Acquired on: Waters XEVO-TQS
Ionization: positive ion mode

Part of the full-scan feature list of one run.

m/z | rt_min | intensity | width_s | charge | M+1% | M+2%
124.079 | 5.86 | 4.9e6 | 85 | - | - | -
166.923 | 5.86 | 4.4e6 | 86 | - | - | -
204.065 | 5.86 | 4.2e6 | 39 | - | - | -
115.946 | 5.86 | 3.0e6 | 42 | - | - | -
160.647 | 5.86 | 2.7e6 | 12 | - | - | -
177.105 | 5.88 | 4.0e6 | 67 | - | - | -
142.587 | 5.88 | 3.2e6 | 26 | - | - | -
113.128 | 5.88 | 2.7e6 | 5 | - | - | -
238.964 | 5.88 | 2.7e6 | 8 | - | - | -
189.144 | 5.88 | 2.6e6 | 13 | - | - | -
344.939 | 5.90 | 5.4e6 | 8 | - | - | -
326.626 | 5.90 | 4.8e6 | 4 | - | - | -
344.747 | 5.92 | 7.6e6 | 6 | - | - | -
349.229 | 5.92 | 7.3e6 | 5 | - | - | -
349.165 | 5.92 | 7.1e6 | 6 | - | - | -
348.845 | 5.92 | 6.5e6 | 5 | - | - | -
345.131 | 5.92 | 6.0e6 | 6 | - | - | -
345.387 | 5.92 | 6.0e6 | 6 | - | - | -
348.781 | 5.92 | 5.9e6 | 7 | - | - | -
349.421 | 5.92 | 5.6e6 | 9 | - | - | -
344.875 | 5.92 | 5.6e6 | 7 | - | - | -
349.485 | 5.92 | 5.4e6 | 5 | - | - | -
348.717 | 5.92 | 5.3e6 | 4 | - | - | -
345.195 | 5.92 | 5.3e6 | 5 | - | - | -
345.067 | 5.92 | 5.1e6 | 10 | - | - | -
166.987 | 5.92 | 4.5e6 | 119 | - | - | -
327.715 | 5.92 | 3.6e6 | 4 | - | - | -
183.316 | 5.92 | 2.5e6 | 8 | - | - | -
349.037 | 5.93 | 7.4e6 | 6 | - | - | -
349.357 | 5.93 | 6.8e6 | 6 | - | - | -
349.293 | 5.93 | 6.3e6 | 8 | - | - | -
348.909 | 5.93 | 6.0e6 | 6 | - | - | -
345.259 | 5.93 | 5.5e6 | 8 | - | - | -
327.650 | 5.93 | 5.2e6 | 6 | - | - | -
344.811 | 5.93 | 5.0e6 | 8 | - | - | -
345.003 | 5.93 | 4.7e6 | 8 | - | - | -
349.549 | 5.93 | 3.7e6 | 4 | - | - | -
345.451 | 5.93 | 3.5e6 | 12 | - | - | -
140.986 | 5.93 | 3.4e6 | 51 | - | - | -
203.937 | 5.93 | 3.4e6 | 7 | - | - | -
140.730 | 5.93 | 3.3e6 | 47 | - | - | -
55.616 | 5.93 | 3.0e6 | 36 | - | - | -
115.690 | 5.93 | 2.6e6 | 11 | - | - | -
141.883 | 5.95 | 3.6e6 | 35 | - | - | -
141.691 | 5.95 | 2.6e6 | 8 | - | - | -
124.336 | 5.97 | 3.3e6 | 17 | - | - | -
140.474 | 5.98 | 4.7e6 | 143 | - | - | -
166.218 | 5.98 | 4.3e6 | 39 | - | - | -
56.193 | 5.98 | 3.8e6 | 38 | - | - | -
85.141 | 5.98 | 3.0e6 | 26 | - | - | -
183.252 | 5.98 | 2.8e6 | 16 | - | - | -
159.302 | 5.98 | 2.7e6 | 8 | - | - | -
166.602 | 6.00 | 4.9e6 | 46 | - | - | -
182.996 | 6.00 | 3.3e6 | 24 | - | - | -
167.371 | 6.00 | 3.1e6 | 23 | - | - | -
141.178 | 6.00 | 2.9e6 | 8 | - | - | -
121.198 | 6.00 | 2.5e6 | 16 | - | - | -
85.269 | 6.00 | 2.3e6 | 13 | - | - | -
165.514 | 6.02 | 4.4e6 | 199 | - | - | -
198.750 | 6.02 | 3.5e6 | 14 | - | - | -
121.005 | 6.02 | 3.2e6 | 15 | - | - | -
182.228 | 6.02 | 3.0e6 | 25 | - | - | -
96.989 | 6.02 | 3.0e6 | 11 | - | - | -
143.804 | 6.02 | 2.8e6 | 10 | - | - | -
142.011 | 6.02 | 2.5e6 | 14 | - | - | -
239.028 | 6.02 | 2.4e6 | 7 | - | - | -
123.631 | 6.03 | 3.6e6 | 70 | - | - | -
161.031 | 6.03 | 3.4e6 | 42 | - | - | -
74.062 | 6.03 | 3.2e6 | 8 | - | - | -
204.257 | 6.03 | 2.6e6 | 11 | - | - | -
141.819 | 6.03 | 2.4e6 | 4 | - | - | -
111.976 | 6.03 | 2.3e6 | 5 | - | - | -
97.758 | 6.05 | 4.1e6 | 40 | - | - | -
178.578 | 6.05 | 4.0e6 | 19 | - | - | -
182.804 | 6.05 | 3.0e6 | 9 | - | - | -
85.013 | 6.05 | 3.0e6 | 23 | - | - | -
179.154 | 6.05 | 2.5e6 | 5 | - | - | -
177.361 | 6.05 | 2.0e6 | 9 | - | - | -
159.238 | 6.07 | 4.8e6 | 70 | - | - | -
112.104 | 6.07 | 3.9e6 | 9 | - | - | -
116.138 | 6.07 | 3.8e6 | 17 | - | - | -
177.169 | 6.07 | 3.1e6 | 16 | - | - | -
115.754 | 6.07 | 2.4e6 | 6 | - | - | -
282.828 | 6.08 | 2.6e6 | 11 | - | - | -
87.383 | 6.10 | 3.7e6 | 8 | - | - | -
182.100 | 6.10 | 3.6e6 | 15 | - | - | -
199.518 | 6.10 | 3.2e6 | 17 | - | - | -
199.326 | 6.10 | 3.1e6 | 38 | - | - | -
121.070 | 6.10 | 3.0e6 | 19 | - | - | -
198.686 | 6.12 | 3.8e6 | 26 | - | - | -
167.307 | 6.12 | 3.8e6 | 42 | - | - | -
73.869 | 6.12 | 3.8e6 | 41 | - | - | -
173.647 | 6.12 | 2.5e6 | 5 | - | - | -
97.694 | 6.13 | 3.1e6 | 30 | - | - | -
84.629 | 6.13 | 2.8e6 | 7 | - | - | -
120.877 | 6.15 | 3.6e6 | 8 | - | - | -
182.036 | 6.15 | 3.5e6 | 17 | - | - | -
177.041 | 6.15 | 3.0e6 | 22 | - | - | -
142.267 | 6.15 | 3.0e6 | 18 | - | - | -
142.139 | 6.15 | 2.9e6 | 13 | - | - | -
141.114 | 6.15 | 2.9e6 | 22 | - | - | -
179.026 | 6.17 | 3.0e6 | 13 | - | - | -
124.720 | 6.18 | 6.2e6 | 31 | - | - | -
177.617 | 6.18 | 6.1e6 | 23 | - | - | -
177.553 | 6.18 | 4.8e6 | 23 | - | - | -
124.592 | 6.18 | 4.7e6 | 25 | - | - | -
141.755 | 6.18 | 3.4e6 | 8 | - | - | -
199.646 | 6.18 | 3.4e6 | 32 | - | - | -
160.775 | 6.18 | 3.2e6 | 11 | - | - | -
141.243 | 6.18 | 2.8e6 | 32 | - | - | -
184.533 | 6.18 | 2.8e6 | 10 | - | - | -
198.301 | 6.18 | 2.5e6 | 8 | - | - | -
176.977 | 6.18 | 2.4e6 | 14 | - | - | -
197.789 | 6.18 | 2.0e6 | 8 | - | - | -
371.191 | 6.20 | 7.8e6 | 6 | - | - | -
371.383 | 6.20 | 7.8e6 | 5 | - | - | -
393.025 | 6.20 | 7.7e6 | 6 | - | - | -
371.255 | 6.20 | 7.7e6 | 6 | - | - | -
124.656 | 6.20 | 6.8e6 | 28 | - | - | -
371.575 | 6.20 | 6.7e6 | 6 | - | - | -
125.168 | 6.20 | 6.7e6 | 24 | - | - | -
389.503 | 6.20 | 6.5e6 | 5 | - | - | -
124.912 | 6.20 | 6.2e6 | 38 | - | - | -
125.232 | 6.20 | 6.0e6 | 24 | - | - | -
392.897 | 6.20 | 5.8e6 | 5 | - | - | -
370.743 | 6.20 | 5.5e6 | 5 | - | - | -
393.153 | 6.20 | 5.4e6 | 5 | - | - | -
393.409 | 6.20 | 5.3e6 | 4 | - | - | -
393.217 | 6.20 | 5.1e6 | 4 | - | - | -
178.514 | 6.20 | 4.1e6 | 22 | - | - | -
140.794 | 6.20 | 3.6e6 | 41 | - | - | -
161.159 | 6.20 | 3.5e6 | 17 | - | - | -
142.780 | 6.20 | 3.2e6 | 5 | - | - | -
98.911 | 6.20 | 3.2e6 | 26 | - | - | -
181.523 | 6.20 | 3.1e6 | 36 | - | - | -
160.903 | 6.20 | 3.0e6 | 8 | - | - | -
183.060 | 6.20 | 2.9e6 | 22 | - | - | -
115.626 | 6.20 | 2.7e6 | 17 | - | - | -
126.321 | 6.20 | 2.7e6 | 9 | - | - | -
141.691 | 6.20 | 2.4e6 | 8 | - | - | -
371.063 | 6.22 | 7.8e6 | 5 | - | - | -
389.183 | 6.22 | 7.8e6 | 6 | - | - | -
370.871 | 6.22 | 7.8e6 | 5 | - | - | -
389.311 | 6.22 | 7.6e6 | 4 | - | - | -
125.296 | 6.22 | 7.0e6 | 19 | - | - | -
389.375 | 6.22 | 6.8e6 | 4 | - | - | -
371.511 | 6.22 | 6.7e6 | 5 | - | - | -
371.447 | 6.22 | 6.6e6 | 6 | - | - | -
370.807 | 6.22 | 6.1e6 | 7 | - | - | -
371.639 | 6.22 | 6.0e6 | 4 | - | - | -
392.961 | 6.22 | 5.7e6 | 10 | - | - | -
387.647 | 6.22 | 4.5e6 | 6 | - | - | -
97.053 | 6.22 | 2.9e6 | 11 | - | - | -
116.138 | 6.22 | 2.8e6 | 24 | - | - | -
143.612 | 6.22 | 2.7e6 | 7 | - | - | -
181.716 | 6.22 | 2.7e6 | 18 | - | - | -
124.976 | 6.23 | 7.6e6 | 21 | - | - | -
178.450 | 6.23 | 6.1e6 | 26 | - | - | -
166.730 | 6.23 | 3.9e6 | 64 | - | - | -
176.721 | 6.23 | 3.3e6 | 7 | - | - | -
73.805 | 6.23 | 3.0e6 | 24 | - | - | -
170.893 | 6.23 | 2.8e6 | 6 | - | - | -
124.784 | 6.25 | 6.1e6 | 28 | - | - | -
124.848 | 6.25 | 6.1e6 | 26 | - | - | -
125.424 | 6.25 | 4.2e6 | 25 | - | - | -
73.741 | 6.25 | 4.0e6 | 19 | - | - | -
98.014 | 6.25 | 4.0e6 | 55 | - | - | -
96.925 | 6.25 | 3.8e6 | 11 | - | - | -
181.844 | 6.25 | 3.7e6 | 22 | - | - | -
142.011 | 6.25 | 3.5e6 | 18 | - | - | -
97.630 | 6.25 | 2.9e6 | 19 | - | - | -
141.627 | 6.25 | 2.9e6 | 14 | - | - | -
122.350 | 6.25 | 2.7e6 | 16 | - | - | -
125.745 | 6.25 | 2.4e6 | 12 | - | - | -
74.062 | 6.27 | 3.1e6 | 34 | - | - | -
125.104 | 6.28 | 6.8e6 | 25 | - | - | -
120.813 | 6.28 | 4.1e6 | 23 | - | - | -
140.986 | 6.28 | 3.8e6 | 12 | - | - | -
173.647 | 6.28 | 3.7e6 | 5 | - | - | -
124.528 | 6.28 | 3.5e6 | 13 | - | - | -
99.231 | 6.28 | 3.1e6 | 18 | - | - | -
73.613 | 6.28 | 3.0e6 | 23 | - | - | -
121.646 | 6.28 | 2.9e6 | 8 | - | - | -
197.853 | 6.28 | 2.7e6 | 15 | - | - | -
198.109 | 6.28 | 2.2e6 | 8 | - | - | -
125.040 | 6.30 | 7.2e6 | 22 | - | - | -
158.790 | 6.30 | 4.6e6 | 80 | - | - | -
198.045 | 6.30 | 3.5e6 | 14 | - | - | -
198.173 | 6.30 | 3.4e6 | 11 | - | - | -
84.885 | 6.30 | 3.1e6 | 9 | - | - | -
121.582 | 6.30 | 2.8e6 | 6 | - | - | -
111.911 | 6.30 | 2.1e6 | 8 | - | - | -
55.552 | 6.30 | 2.0e6 | 8 | - | - | -
129.459 | 6.32 | 5.7e6 | 24 | - | - | -
158.533 | 6.32 | 3.9e6 | 111 | - | - | -
73.934 | 6.32 | 3.0e6 | 14 | - | - | -
173.839 | 6.32 | 2.8e6 | 10 | - | - | -
174.159 | 6.32 | 2.7e6 | 7 | - | - | -
125.360 | 6.33 | 5.8e6 | 33 | - | - | -
56.257 | 6.33 | 4.0e6 | 29 | - | - | -
142.651 | 6.33 | 3.9e6 | 43 | - | - | -
128.498 | 6.33 | 3.6e6 | 25 | - | - | -
130.099 | 6.33 | 3.6e6 | 13 | - | - | -
142.203 | 6.33 | 3.3e6 | 14 | - | - | -
148.927 | 6.33 | 2.5e6 | 15 | - | - | -
86.678 | 6.35 | 4.5e6 | 31 | - | - | -
96.861 | 6.35 | 3.3e6 | 9 | - | - | -
146.878 | 6.35 | 3.2e6 | 21 | - | - | -
171.149 | 6.35 | 3.2e6 | 14 | - | - | -
159.302 | 6.35 | 3.1e6 | 22 | - | - | -
161.223 | 6.35 | 2.9e6 | 11 | - | - | -
167.371 | 6.35 | 2.4e6 | 13 | - | - | -
85.077 | 6.35 | 2.3e6 | 7 | - | - | -
128.626 | 6.37 | 7.1e6 | 24 | - | - | -
115.754 | 6.37 | 3.9e6 | 18 | - | - | -
143.996 | 6.37 | 3.1e6 | 11 | - | - | -
86.550 | 6.37 | 2.8e6 | 14 | - | - | -
199.326 | 6.37 | 2.8e6 | 8 | - | - | -
143.868 | 6.37 | 2.7e6 | 9 | - | - | -
182.100 | 6.37 | 2.7e6 | 13 | - | - | -
141.755 | 6.37 | 2.7e6 | 16 | - | - | -
160.775 | 6.37 | 2.6e6 | 9 | - | - | -
157.381 | 6.37 | 2.6e6 | 5 | - | - | -
173.775 | 6.37 | 2.4e6 | 9 | - | - | -
128.755 | 6.38 | 6.8e6 | 24 | - | - | -
183.124 | 6.38 | 3.9e6 | 14 | - | - | -
129.523 | 6.38 | 3.4e6 | 14 | - | - | -
140.666 | 6.38 | 3.2e6 | 6 | - | - | -
116.587 | 6.38 | 3.1e6 | 9 | - | - | -
177.169 | 6.38 | 3.0e6 | 13 | - | - | -
84.949 | 6.38 | 3.0e6 | 9 | - | - | -
86.742 | 6.40 | 3.8e6 | 8 | - | - | -
126.193 | 6.40 | 3.4e6 | 6 | - | - | -
129.395 | 6.42 | 7.9e6 | 20 | - | - | -
129.331 | 6.42 | 7.9e6 | 24 | - | - | -
126.129 | 6.42 | 3.1e6 | 25 | - | - | -
130.292 | 6.42 | 2.9e6 | 15 | - | - | -
125.937 | 6.42 | 2.6e6 | 7 | - | - | -
128.562 | 6.43 | 5.7e6 | 24 | - | - | -
199.198 | 6.43 | 4.0e6 | 73 | - | - | -
116.010 | 6.43 | 3.2e6 | 39 | - | - | -
115.818 | 6.43 | 2.9e6 | 4 | - | - | -
128.690 | 6.45 | 6.9e6 | 21 | - | - | -
278.602 | 6.45 | 4.2e6 | 68 | - | - | -
158.405 | 6.45 | 4.0e6 | 20 | - | - | -
194.971 | 6.45 | 2.8e6 | 8 | - | - | -
198.622 | 6.45 | 2.6e6 | 6 | - | - | -
116.202 | 6.45 | 2.6e6 | 26 | - | - | -
143.356 | 6.45 | 2.4e6 | 8 | - | - | -
433.491 | 6.47 | 7.5e6 | 7 | - | - | -
433.171 | 6.47 | 7.3e6 | 5 | - | - | -
433.363 | 6.47 | 6.2e6 | 5 | - | - | -
433.619 | 6.47 | 5.8e6 | 4 | - | - | -
414.987 | 6.47 | 5.7e6 | 6 | - | - | -
437.012 | 6.47 | 4.7e6 | 4 | - | - | -
433.683 | 6.47 | 4.2e6 | 4 | - | - | -
141.883 | 6.47 | 3.5e6 | 9 | - | - | -
174.095 | 6.47 | 3.5e6 | 27 | - | - | -
120.877 | 6.47 | 2.9e6 | 14 | - | - | -
188.247 | 6.47 | 2.7e6 | 11 | - | - | -
123.567 | 6.47 | 2.7e6 | 11 | - | - | -
188.311 | 6.47 | 2.3e6 | 9 | - | - | -
158.341 | 6.48 | 4.9e6 | 46 | - | - | -
328.035 | 6.48 | 4.0e6 | 4 | - | - | -
143.100 | 6.48 | 3.7e6 | 56 | - | - | -
124.272 | 6.48 | 3.6e6 | 105 | - | - | -
121.262 | 6.48 | 3.6e6 | 19 | - | - | -
328.227 | 6.48 | 3.1e6 | 8 | - | - | -
194.907 | 6.48 | 3.0e6 | 8 | - | - | -
195.228 | 6.48 | 2.8e6 | 16 | - | - | -
181.523 | 6.48 | 2.8e6 | 10 | - | - | -
198.814 | 6.50 | 4.0e6 | 70 | - | - | -
142.075 | 6.50 | 3.5e6 | 20 | - | - | -
87.383 | 6.50 | 3.4e6 | 12 | - | - | -
85.013 | 6.50 | 3.3e6 | 9 | - | - | -
161.351 | 6.50 | 3.2e6 | 29 | - | - | -
165.706 | 6.52 | 5.6e6 | 16 | - | - | -
166.026 | 6.52 | 5.5e6 | 15 | - | - | -
166.346 | 6.52 | 5.3e6 | 11 | - | - | -
165.642 | 6.52 | 5.3e6 | 22 | - | - | -
160.839 | 6.52 | 3.2e6 | 33 | - | - | -
167.307 | 6.52 | 3.1e6 | 17 | - | - | -
111.847 | 6.52 | 2.6e6 | 8 | - | - | -
171.085 | 6.52 | 2.0e6 | 5 | - | - | -
166.090 | 6.53 | 7.4e6 | 8 | - | - | -
166.282 | 6.53 | 6.9e6 | 7 | - | - | -
165.834 | 6.53 | 6.7e6 | 13 | - | - | -
166.218 | 6.53 | 6.6e6 | 10 | - | - | -
166.154 | 6.53 | 5.9e6 | 12 | - | - | -
165.898 | 6.53 | 5.8e6 | 14 | - | - | -
165.770 | 6.53 | 5.7e6 | 13 | - | - | -
165.962 | 6.53 | 5.7e6 | 6 | - | - | -
166.987 | 6.53 | 5.4e6 | 24 | - | - | -
165.578 | 6.53 | 4.9e6 | 32 | - | - | -
166.410 | 6.53 | 4.5e6 | 6 | - | - | -
181.972 | 6.53 | 3.8e6 | 38 | - | - | -
199.326 | 6.53 | 2.8e6 | 9 | - | - | -
173.711 | 6.53 | 2.7e6 | 15 | - | - | -
198.750 | 6.55 | 5.4e6 | 22 | - | - | -
116.074 | 6.55 | 3.0e6 | 18 | - | - | -
99.039 | 6.55 | 2.7e6 | 18 | - | - | -
166.859 | 6.57 | 4.8e6 | 142 | - | - | -
516.276 | 6.57 | 4.2e6 | 4 | - | - | -
150.592 | 6.57 | 3.7e6 | 12 | - | - | -
166.666 | 6.57 | 3.7e6 | 109 | - | - | -
187.991 | 6.57 | 2.4e6 | 7 | - | - | -
115.690 | 6.57 | 2.4e6 | 21 | - | - | -
516.212 | 6.58 | 4.5e6 | 5 | - | - | -
200.222 | 6.58 | 3.8e6 | 21 | - | - | -
98.206 | 6.58 | 3.7e6 | 10 | - | - | -
516.020 | 6.58 | 3.5e6 | 4 | - | - | -
174.223 | 6.58 | 3.0e6 | 10 | - | - | -
198.622 | 6.58 | 2.4e6 | 8 | - | - | -
161.031 | 6.60 | 4.5e6 | 18 | - | - | -
147.070 | 6.60 | 2.5e6 | 8 | - | - | -
181.780 | 6.62 | 3.8e6 | 13 | - | - | -
208.996 | 6.62 | 3.8e6 | 18 | - | - | -
55.616 | 6.62 | 3.8e6 | 18 | - | - | -
97.566 | 6.62 | 3.4e6 | 19 | - | - | -
112.040 | 6.62 | 3.3e6 | 17 | - | - | -
141.819 | 6.62 | 2.9e6 | 24 | - | - | -
120.941 | 6.62 | 2.9e6 | 7 | - | - | -
140.858 | 6.62 | 2.9e6 | 8 | - | - | -
74.190 | 6.62 | 2.8e6 | 7 | - | - | -
161.159 | 6.63 | 3.4e6 | 16 | - | - | -
160.903 | 6.63 | 3.1e6 | 14 | - | - | -
249.402 | 6.65 | 4.8e6 | 14 | - | - | -
284.685 | 6.65 | 4.1e6 | 5 | - | - | -
285.581 | 6.65 | 3.7e6 | 8 | - | - | -
179.410 | 6.65 | 3.3e6 | 10 | - | - | -
159.302 | 6.65 | 3.2e6 | 6 | - | - | -
73.677 | 6.65 | 2.7e6 | 8 | - | - | -
183.188 | 6.65 | 2.6e6 | 12 | - | - | -
285.325 | 6.67 | 7.4e6 | 11 | - | - | -
285.197 | 6.67 | 7.2e6 | 14 | - | - | -
285.069 | 6.67 | 6.7e6 | 13 | - | - | -
179.154 | 6.67 | 4.2e6 | 21 | - | - | -
284.749 | 6.67 | 4.2e6 | 12 | - | - | -
248.698 | 6.67 | 4.1e6 | 15 | - | - | -
86.742 | 6.67 | 4.0e6 | 13 | - | - | -
99.999 | 6.67 | 3.9e6 | 7 | - | - | -
248.762 | 6.67 | 3.7e6 | 17 | - | - | -
249.338 | 6.67 | 3.4e6 | 16 | - | - | -
199.646 | 6.67 | 3.3e6 | 13 | - | - | -
146.686 | 6.67 | 3.1e6 | 8 | - | - | -
182.932 | 6.67 | 2.9e6 | 9 | - | - | -
98.719 | 6.67 | 2.6e6 | 7 | - | - | -
99.679 | 6.67 | 2.6e6 | 9 | - | - | -
124.656 | 6.67 | 2.4e6 | 9 | - | - | -
285.261 | 6.68 | 7.8e6 | 10 | - | - | -
477.477 | 6.68 | 7.3e6 | 4 | - | - | -
477.349 | 6.68 | 6.9e6 | 4 | - | - | -
285.453 | 6.68 | 6.4e6 | 12 | - | - | -
477.669 | 6.68 | 6.1e6 | 4 | - | - | -
285.517 | 6.68 | 6.0e6 | 12 | - | - | -
284.813 | 6.68 | 5.9e6 | 12 | - | - | -
285.133 | 6.68 | 5.7e6 | 18 | - | - | -
100.128 | 6.68 | 4.3e6 | 20 | - | - | -
248.890 | 6.68 | 4.2e6 | 19 | - | - | -
124.144 | 6.68 | 4.1e6 | 33 | - | - | -
179.090 | 6.68 | 4.0e6 | 22 | - | - | -
228.655 | 6.68 | 3.9e6 | 9 | - | - | -
249.146 | 6.68 | 3.9e6 | 10 | - | - | -
249.274 | 6.68 | 3.6e6 | 14 | - | - | -
100.064 | 6.68 | 3.6e6 | 12 | - | - | -
111.976 | 6.68 | 3.6e6 | 5 | - | - | -
123.695 | 6.68 | 3.4e6 | 36 | - | - | -
159.238 | 6.68 | 3.3e6 | 19 | - | - | -
209.316 | 6.68 | 3.1e6 | 8 | - | - | -
115.946 | 6.68 | 3.1e6 | 29 | - | - | -
249.466 | 6.68 | 3.1e6 | 9 | - | - | -
73.869 | 6.68 | 3.1e6 | 7 | - | - | -
166.730 | 6.68 | 3.1e6 | 24 | - | - | -
99.743 | 6.68 | 2.9e6 | 11 | - | - | -
174.031 | 6.68 | 2.8e6 | 12 | - | - | -
98.270 | 6.68 | 2.8e6 | 5 | - | - | -
144.252 | 6.68 | 2.6e6 | 8 | - | - | -
228.527 | 6.70 | 7.9e6 | 13 | - | - | -
285.005 | 6.70 | 7.7e6 | 12 | - | - | -
477.541 | 6.70 | 6.9e6 | 4 | - | - | -
477.605 | 6.70 | 6.0e6 | 4 | - | - | -
285.389 | 6.70 | 5.9e6 | 12 | - | - | -
284.877 | 6.70 | 5.8e6 | 17 | - | - | -
209.060 | 6.70 | 4.9e6 | 15 | - | - | -
208.932 | 6.70 | 4.7e6 | 11 | - | - | -
178.962 | 6.70 | 4.4e6 | 18 | - | - | -
115.882 | 6.70 | 4.2e6 | 33 | - | - | -
209.124 | 6.70 | 4.1e6 | 20 | - | - | -
228.591 | 6.70 | 4.0e6 | 18 | - | - | -
249.018 | 6.70 | 3.9e6 | 14 | - | - | -
99.807 | 6.70 | 3.8e6 | 11 | - | - | -
199.262 | 6.70 | 3.6e6 | 121 | - | - | -
141.050 | 6.70 | 3.1e6 | 21 | - | - | -
226.542 | 6.70 | 2.9e6 | 9 | - | - | -
248.954 | 6.72 | 4.9e6 | 19 | - | - | -
99.935 | 6.72 | 4.5e6 | 5 | - | - | -
179.026 | 6.72 | 4.5e6 | 22 | - | - | -
209.188 | 6.72 | 3.6e6 | 10 | - | - | -
96.861 | 6.72 | 3.0e6 | 10 | - | - | -
178.770 | 6.73 | 4.2e6 | 12 | - | - | -
